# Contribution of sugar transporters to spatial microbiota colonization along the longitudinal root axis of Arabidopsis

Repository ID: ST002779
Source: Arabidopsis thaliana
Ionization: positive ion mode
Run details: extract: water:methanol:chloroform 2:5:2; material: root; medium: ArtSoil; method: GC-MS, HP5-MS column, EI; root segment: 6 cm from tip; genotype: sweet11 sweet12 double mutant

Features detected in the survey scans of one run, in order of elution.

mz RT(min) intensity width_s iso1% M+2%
243.1 19.10 6.1e3 2 28 -
289.1 19.10 4.6e3 2 26 29
200.1 19.10 4.6e3 2 - -
205.1 19.10 4.4e3 3 - -
84.1 19.10 3.0e3 2 - -
100.0 19.10 3.0e3 2 - -
331.1 19.10 2.9e3 2 - -
189.0 19.10 2.7e3 2 - -
157.0 19.10 2.2e3 2 - -
305.1 19.10 2.0e3 2 - -
201.0 19.10 1.6e3 2 - -
110.0 19.10 1.5e3 2 - -
230.1 19.10 1.4e3 2 - -
72.0 19.10 1.4e3 6 - -
220.0 19.10 1.3e3 2 - -
319.1 19.11 3.3e3 2 - -
245.1 19.11 2.4e3 2 - -
229.0 19.11 2.0e3 2 - -
184.0 19.11 1.8e3 2 - -
143.0 19.11 1.6e3 3 - -
231.0 19.11 1.5e3 3 - -
274.0 19.11 1.4e3 1 - -
320.1 19.11 1.4e3 2 - -
155.0 19.11 1.8e3 2 - -
332.1 19.11 1.3e3 2 - -
126.0 19.12 2.0e3 132 - -
341.0 19.12 6.1e3 2 - -
369.1 19.12 2.7e3 2 37 28
326.9 19.12 2.6e3 3 36 -
324.9 19.12 2.2e3 2 28 -
295.1 19.13 6.5e3 2 31 22
430.1 19.13 5.8e3 2 - -
503.1 19.13 5.7e3 2 52 -
431.0 19.13 3.9e3 2 31 17
267.0 19.13 3.4e3 2 - -
342.0 19.13 2.4e3 2 - -
265.0 19.13 2.3e3 2 31 -
401.0 19.13 2.3e3 2 42 -
343.0 19.13 2.0e3 2 31 -
505.1 19.13 2.3e3 2 39 18
415.0 19.13 2.9e3 2 - -
74.1 19.17 2.0e3 1 - -
206.0 19.25 2.0e3 2 - -
205.0 19.25 2.6e3 4 - -
305.0 19.25 1.4e3 2 - -
204.1 19.26 6.3e3 3 - -
361.1 19.27 3.3e3 2 38 -
219.0 19.28 1.9e3 4 - -
206.0 19.31 2.6e3 2 - -
91.0 19.32 3.6e3 2 - -
129.0 19.32 4.1e3 3 - -
85.0 19.33 2.0e3 2 - -
203.0 19.33 1.6e3 2 - -
371.3 19.33 4.7e3 2 26 11
71.1 19.33 2.2e3 2 - -
239.1 19.34 1.3e3 2 - -
361.1 19.46 2.6e3 2 32 29
96.0 19.50 3.3e3 55 - -
221.1 19.51 4.6e3 2 - -
295.1 19.51 2.2e3 2 - -
273.1 19.51 2.2e3 2 - -
116.0 19.51 1.9e3 2 - -
68.0 19.51 1.8e3 2 - -
156.9 19.51 1.6e3 1 - -
241.1 19.51 1.3e3 2 28 -
182.0 19.51 1.3e3 1 - -
218.1 19.51 9.2e3 2 - -
246.1 19.51 8.0e3 2 29 16
232.1 19.51 6.3e3 2 - -
345.2 19.51 3.8e3 2 - -
129.0 19.51 3.4e3 3 - -
219.1 19.51 3.1e3 2 - -
373.2 19.51 2.5e3 2 - -
260.1 19.51 2.4e3 2 27 -
142.0 19.51 2.2e3 2 - -
445.2 19.51 1.8e3 1 26 23
233.0 19.51 1.8e3 2 - -
258.0 19.51 1.7e3 1 - -
346.1 19.51 1.6e3 2 - -
158.0 19.51 1.6e3 2 - -
70.0 19.51 1.6e3 2 - -
375.1 19.51 1.5e3 1 28 -
212.1 19.51 1.5e3 2 - -
220.0 19.51 1.4e3 2 - -
128.0 19.52 2.7e3 2 - -
355.1 19.52 2.5e3 2 36 27
100.0 19.52 1.5e3 2 - -
143.0 19.52 1.5e3 2 - -
157.1 19.52 1.4e3 2 - -
214.1 19.52 1.3e3 2 - -
245.1 19.52 1.4e3 2 - -
96.9 19.53 1.4e3 18 - -
117.0 19.58 5.0e3 2 - -
397.3 19.58 3.7e3 1 35 -
132.0 19.58 2.7e3 2 - -
145.0 19.58 2.5e3 2 - -
204.1 19.67 4.6e3 3 - -
115.0 19.71 1.3e3 4 - -
361.1 19.75 1.7e3 4 31 23
227.0 19.76 1.3e3 2 26 -
175.9 19.95 1.3e3 2 - -
156.0 19.95 3.5e3 2 - -
318.2 19.95 2.9e3 2 - -
187.0 19.95 2.5e3 2 - -
304.1 19.95 2.4e3 2 - -
67.0 19.95 1.6e3 3 - -
291.1 19.96 1.0e4 2 - -
215.1 19.96 9.2e3 2 - -
347.1 19.96 7.1e3 2 - -
306.1 19.96 6.7e3 2 - -
232.1 19.96 6.5e3 2 - -
241.1 19.96 6.1e3 2 - -
190.0 19.96 6.1e3 2 - -
101.0 19.96 5.9e3 2 - -
227.1 19.96 5.7e3 2 - -
142.0 19.96 5.0e3 2 - -
81.0 19.96 4.7e3 2 - -
163.0 19.96 4.6e3 2 - -
89.0 19.96 4.5e3 2 - -
113.0 19.96 4.2e3 2 - -
317.1 19.96 4.2e3 2 - -
102.1 19.96 4.0e3 2 - -
255.0 19.96 3.9e3 2 - -
346.1 19.96 3.9e3 2 - -
307.1 19.96 3.8e3 2 - -
175.0 19.96 3.7e3 2 - -
109.0 19.96 3.6e3 2 - -
141.0 19.96 3.5e3 2 - -
303.1 19.96 3.1e3 2 - -
436.2 19.96 3.0e3 2 - -
242.1 19.96 2.8e3 2 - -
139.0 19.96 2.5e3 2 - -
234.0 19.96 2.2e3 2 - -
87.0 19.96 2.0e3 2 - -
463.1 19.96 2.0e3 2 - -
194.0 19.96 2.0e3 2 - -
99.0 19.96 1.9e3 2 - -
228.1 19.96 1.9e3 2 - -
167.0 19.96 1.9e3 2 - -
373.1 19.96 1.8e3 2 - -
489.1 19.96 1.7e3 2 28 -
377.1 19.96 1.6e3 2 - -
256.0 19.96 1.5e3 2 - -
154.0 19.96 1.5e3 2 - -
114.0 19.96 1.4e3 1 - -
195.0 19.96 1.3e3 4 - -
345.1 19.96 9.0e3 2 - -
206.1 19.96 8.5e3 2 - -
450.2 19.96 8.1e3 2 - -
247.1 19.96 7.2e3 2 22 24
503.1 19.96 6.6e3 2 51 -
233.1 19.96 6.4e3 2 - -
246.1 19.96 6.3e3 2 - -
293.1 19.96 5.9e3 2 27 -
267.0 19.96 5.8e3 2 29 -
177.0 19.96 5.5e3 2 19 24
145.0 19.96 5.4e3 2 - -
183.0 19.96 5.4e3 2 23 -
435.2 19.96 4.7e3 2 - -
327.0 19.96 4.5e3 2 32 -
199.0 19.96 4.2e3 2 24 -
415.0 19.96 4.1e3 2 45 -
265.0 19.96 4.0e3 2 31 -
115.0 19.96 3.9e3 2 - -
292.1 19.96 3.5e3 2 - -
116.0 19.96 3.5e3 2 - -
201.1 19.96 3.2e3 2 - -
279.1 19.96 3.2e3 2 - -
161.0 19.96 3.1e3 2 - -
153.0 19.96 3.0e3 2 - -
349.1 19.96 2.9e3 2 32 23
505.1 19.96 2.8e3 2 32 18
325.0 19.96 2.5e3 2 36 -
181.0 19.96 2.4e3 2 - -
269.0 19.96 2.1e3 3 - -
202.0 19.96 2.0e3 2 - -
277.0 19.96 2.0e3 2 - -
275.0 19.96 2.0e3 2 29 -
403.0 19.96 2.0e3 2 18 -
464.2 19.96 1.8e3 2 - -
335.1 19.96 1.8e3 2 35 21
339.0 19.96 1.7e3 2 - -
374.1 19.96 1.7e3 2 - -
402.0 19.96 1.7e3 2 - -
467.2 19.96 1.4e3 2 45 -
308.1 19.96 1.4e3 2 - -
341.0 19.96 9.6e3 2 36 30
431.1 19.96 9.5e3 2 29 22
369.1 19.96 4.8e3 2 - -
173.0 19.96 3.9e3 2 - -
348.1 19.96 3.1e3 2 - -
289.1 19.96 2.8e3 2 - -
151.0 19.96 2.3e3 2 - -
359.0 19.96 2.3e3 2 - -
370.1 19.96 2.1e3 2 - -
399.0 19.96 1.9e3 2 - -
128.0 19.96 1.9e3 3 - -
417.0 19.96 1.8e3 1 34 26
460.9 19.96 1.4e3 2 - -
371.1 19.96 1.4e3 2 35 -
